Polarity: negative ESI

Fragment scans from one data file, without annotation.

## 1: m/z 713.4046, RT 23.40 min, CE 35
277.1443:10 435.2510:100 436.2543:13 599.3193:9

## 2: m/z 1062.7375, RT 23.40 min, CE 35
769.5549:5 769.6222:5 770.5677:100 771.5709:28 771.6383:8

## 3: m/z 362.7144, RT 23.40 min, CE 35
126.9050:8 174.9557:5 255.2118:5 255.2329:11 283.0610:4 283.0971:8 294.8854:13 295.2275:84 301.2171:11 301.2534:5 315.1935:12 316.8700:10 317.1178:7 317.2095:100 318.2141:8 318.2514:10 318.9795:36 319.1916:6 319.2278:23 319.2636:16 319.2995:5 335.2203:18 344.2301:4 344.8644:70 345.1705:4 345.2064:15 345.2429:20 345.8644:9 362.7139:44

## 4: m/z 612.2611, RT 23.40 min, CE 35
331.9755:18 439.3419:7 463.1542:6 480.2967:8 481.2985:16 482.2932:16 554.3245:100 555.3276:15 570.2045:9

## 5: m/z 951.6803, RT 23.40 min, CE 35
277.1453:5 659.5122:100 660.5156:23

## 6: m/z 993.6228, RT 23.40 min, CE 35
498.2909:100 499.2937:9

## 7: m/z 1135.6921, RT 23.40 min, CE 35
530.3243:100 531.3278:17 590.3452:90 591.3489:19 1015.5401:8 1075.6703:15 1076.6753:8

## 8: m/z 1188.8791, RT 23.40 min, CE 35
742.5387:100 743.5421:19 1129.8049:6

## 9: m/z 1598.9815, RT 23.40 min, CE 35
480.3088:49 481.3115:7 540.3300:45 541.3332:7 548.2962:18 608.3170:100 609.3199:18 685.5269:5 975.6410:16 976.6445:6 1035.6627:11 1036.6670:6 1103.6490:27 1104.6547:17 1421.8745:15 1530.9937:41 1531.9968:47 1538.9556:10 1539.9626:11

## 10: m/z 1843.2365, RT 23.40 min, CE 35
530.3246:50 531.3281:24 540.3300:33 541.3339:15 590.3455:62 591.3485:31 742.5380:100 743.5416:85 744.5451:12 802.5592:84 803.5623:75 804.5655:12 1025.6550:7 1026.6609:9 1086.6815:8 1237.8701:9 1238.8737:22 1239.8789:6 1287.8859:13 1288.8887:34 1289.8947:11 1297.8920:7 1298.8940:20 1299.8976:7 1347.9084:10 1348.9086:35 1349.9113:16 1785.2295:5

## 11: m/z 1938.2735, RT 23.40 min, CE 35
947.6086:90 948.6122:100 949.6152:21 1443.9456:14 1444.9478:8

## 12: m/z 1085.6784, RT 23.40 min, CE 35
305.2487:6 480.3095:64 481.3130:7 530.3249:100 531.3283:13 540.3303:65 541.3338:8 590.3457:94 591.3489:15 591.4617:9 1025.6564:25 1026.6603:5

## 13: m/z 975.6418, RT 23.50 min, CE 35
480.3093:100 481.3125:13

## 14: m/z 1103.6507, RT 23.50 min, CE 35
480.3096:25 540.3307:26 548.2965:5 608.3179:100 609.3210:12 1057.6302:9

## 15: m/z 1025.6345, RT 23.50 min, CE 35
480.3097:100 481.3131:13 530.3006:54 531.3041:10 975.6402:20

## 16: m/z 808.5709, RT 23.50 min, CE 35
255.2330:11 311.2228:7 312.2261:5 313.2384:100 314.2417:11 480.3090:76 481.3123:13 749.4957:7

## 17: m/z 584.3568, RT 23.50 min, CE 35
480.3090:100 481.3123:16

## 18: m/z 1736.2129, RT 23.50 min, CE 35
540.3301:6 685.5276:100 686.5310:45 745.5487:43 746.5524:22 1180.8596:7 1181.8635:8 1241.8838:7

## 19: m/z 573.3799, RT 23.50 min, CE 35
277.1442:100 278.1476:14 295.2275:15 555.4411:16 556.4444:4

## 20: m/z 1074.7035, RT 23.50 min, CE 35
782.5334:100 783.5373:25

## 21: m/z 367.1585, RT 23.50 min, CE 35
200.9545:13 287.2375:19 295.2274:9 305.2486:100 306.2521:9 307.2273:19 321.2431:19 323.2592:90 323.2949:6 324.2622:9 331.2270:11 349.2382:67 349.2748:18 350.2417:9

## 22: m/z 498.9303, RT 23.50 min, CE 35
168.9897:3 179.9510:1 218.9862:2 229.9478:3 277.1446:10 279.9446:3 303.2331:2 329.2335:1 329.9411:3 330.2368:1 369.1378:1 418.9731:5 437.3792:8 438.3300:1 454.3611:1 455.3884:1 480.3401:3 481.3694:12 498.9294:100

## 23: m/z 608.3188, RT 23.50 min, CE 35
409.2361:5 430.2638:6 431.2667:18 432.2795:100 433.2834:12 506.3247:7 540.3303:9 541.1419:5 548.2962:15 555.3286:4 562.2455:16

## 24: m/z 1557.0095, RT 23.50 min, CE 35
480.3089:100 481.3123:13 506.3244:72 507.3278:11 540.3297:97 541.3333:16 566.3454:74 567.3489:13 975.6401:8 1001.6557:22 1002.6603:8 1035.6613:8 1061.6769:22 1062.6808:9

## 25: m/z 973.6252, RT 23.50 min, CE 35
281.2484:16 452.2776:26 478.2932:100 479.2975:15 530.3245:8

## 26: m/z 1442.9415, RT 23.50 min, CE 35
452.2778:37 453.2811:5 947.6087:100 948.6122:38

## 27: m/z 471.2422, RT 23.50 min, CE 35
224.0620:100 351.1635:43 352.1671:7 373.2747:82 374.2781:15 391.2856:5 424.3298:7 426.3082:7 427.2841:6 452.3242:5 453.3230:11

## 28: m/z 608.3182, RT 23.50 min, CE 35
242.0789:6 253.9725:5 298.0001:12 383.3156:7 409.2356:31 432.2771:6 435.2508:12 480.3090:23 494.3245:10 506.3244:38 507.3274:4 536.2651:14 540.3301:63 541.3354:11 548.2962:100 549.2992:20 555.3271:14 556.3315:5 562.0122:7 562.2455:68 563.2503:13 564.2675:7 565.2611:4 589.4480:8 590.4511:4 591.4608:11 608.3179:8

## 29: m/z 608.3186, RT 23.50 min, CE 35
242.0795:9 253.9729:7 295.9832:5 297.9995:9 430.2627:16 431.2664:45 432.2796:100 433.2831:15 480.3089:6 506.3245:22 536.2649:19 540.3302:10 548.2959:18 550.2447:44 551.2481:9 555.3280:28 556.3307:11 557.3330:4 562.2447:41 563.2603:26 564.2644:21 565.2581:5 572.2178:10 580.1658:8 590.1973:8 590.2756:20

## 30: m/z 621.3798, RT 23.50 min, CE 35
277.1442:27 281.2271:5 303.2325:4 304.2360:6 325.2172:5 343.2274:100 344.2307:16 440.2295:4 480.3085:21
